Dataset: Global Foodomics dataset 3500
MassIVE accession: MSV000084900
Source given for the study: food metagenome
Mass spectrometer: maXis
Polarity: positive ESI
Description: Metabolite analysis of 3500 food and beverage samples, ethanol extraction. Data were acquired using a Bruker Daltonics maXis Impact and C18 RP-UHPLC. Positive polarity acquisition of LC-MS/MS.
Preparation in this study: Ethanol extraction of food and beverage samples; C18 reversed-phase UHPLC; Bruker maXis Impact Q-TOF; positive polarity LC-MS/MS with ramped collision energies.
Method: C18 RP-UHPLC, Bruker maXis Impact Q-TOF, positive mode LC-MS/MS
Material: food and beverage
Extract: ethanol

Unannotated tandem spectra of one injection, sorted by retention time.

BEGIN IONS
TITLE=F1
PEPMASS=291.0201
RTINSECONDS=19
103.0242 51
113.0086 40
121.0351 72
129.0057 25
129.0384 22
130.0499 27
131.0199 77
139.0015 25
139.0249 32
147.0141 96
147.0503 37
149.0298 49
155.0189 34
157.0104 94
157.0340 87
173.0299 100
175.0444 57
201.0254 28
END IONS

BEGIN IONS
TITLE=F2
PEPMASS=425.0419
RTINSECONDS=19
129.0394 21
147.0506 37
157.0348 35
173.0298 45
175.0463 28
201.0250 43
219.0358 38
229.0196 68
230.0213 19
230.9904 100
231.0838 20
231.9927 14
247.0293 20
273.0086 31
291.0185 72
292.0222 18
293.0164 18
309.0305 27
END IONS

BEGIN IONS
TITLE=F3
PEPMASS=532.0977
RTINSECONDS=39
107.0496 9
147.0441 5
193.0489 3
202.0316 3
240.0475 6
276.0402 11
279.0479 100
280.0518 8
285.0443 11
313.0230 3
END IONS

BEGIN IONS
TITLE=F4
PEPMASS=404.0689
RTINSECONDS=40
107.0496 100
131.0502 17
147.0441 32
149.0587 19
157.0340 21
177.0542 12
193.0191 31
202.0314 15
211.0285 42
223.0270 11
240.0454 21
241.0407 15
255.0183 17
269.0336 15
273.0284 12
285.0458 11
313.0230 19
331.0366 14
END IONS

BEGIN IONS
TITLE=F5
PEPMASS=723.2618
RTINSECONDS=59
146.0581 9
188.0711 100
189.0745 17
205.0974 49
206.1014 8
379.1057 4
541.1487 4
END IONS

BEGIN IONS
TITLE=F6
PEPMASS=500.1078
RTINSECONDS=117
107.0498 4
133.0654 3
161.0603 6
177.0555 4
195.0656 16
205.0501 20
223.0609 15
224.0579 3
241.0714 11
258.0975 15
260.0453 7
263.0530 100
264.0559 7
END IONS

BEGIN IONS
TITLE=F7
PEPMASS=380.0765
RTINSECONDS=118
107.0502 17
122.0304 25
133.0651 100
151.0750 32
161.0610 28
170.0493 22
179.0680 73
180.0608 17
193.0541 19
202.0550 19
207.0342 30
224.0526 16
225.0445 57
237.0083 18
253.0388 27
255.0184 40
260.0468 21
273.0281 28
END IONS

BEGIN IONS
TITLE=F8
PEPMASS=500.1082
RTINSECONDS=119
107.0500 4
133.0654 3
161.0601 6
177.0546 4
179.0680 3
195.0658 14
205.0500 18
223.0607 13
224.0545 3
241.0714 10
258.0977 14
260.0454 7
263.0530 100
264.0559 8
END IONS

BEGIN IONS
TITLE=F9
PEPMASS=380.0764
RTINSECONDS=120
107.0501 15
122.0308 32
133.0649 100
151.0766 22
161.0606 31
170.0502 15
177.0543 13
179.0582 64
180.0622 16
193.0511 15
207.0335 32
224.0531 14
225.0439 56
235.0282 15
253.0387 21
255.0191 37
260.0430 13
273.0285 36
END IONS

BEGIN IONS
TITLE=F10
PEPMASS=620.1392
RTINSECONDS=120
179.0692 11
215.0484 6
224.0520 17
246.0472 18
247.0548 13
260.0447 100
261.0470 5
269.0494 44
380.0759 7
393.9719 6
413.9786 5
415.9734 6
455.9883 7
475.9958 7
477.9881 15
540.0063 38
541.0084 5
558.0148 13
END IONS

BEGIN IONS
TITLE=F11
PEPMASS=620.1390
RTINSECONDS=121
179.0685 12
202.0574 5
215.0486 7
224.0525 18
246.0466 18
247.0545 14
260.0448 100
261.0471 8
269.0499 41
380.0782 6
393.9695 8
413.9768 7
415.9727 6
455.9872 8
475.9945 9
477.9899 19
540.0065 44
558.0156 16
END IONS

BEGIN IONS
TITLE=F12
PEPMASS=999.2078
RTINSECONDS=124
285.0347 5
339.0432 4
357.0503 6
457.0806 12
459.0679 4
475.0928 12
476.0977 3
477.0716 9
501.0701 8
519.0818 100
520.0864 25
521.0830 6
537.0957 3
END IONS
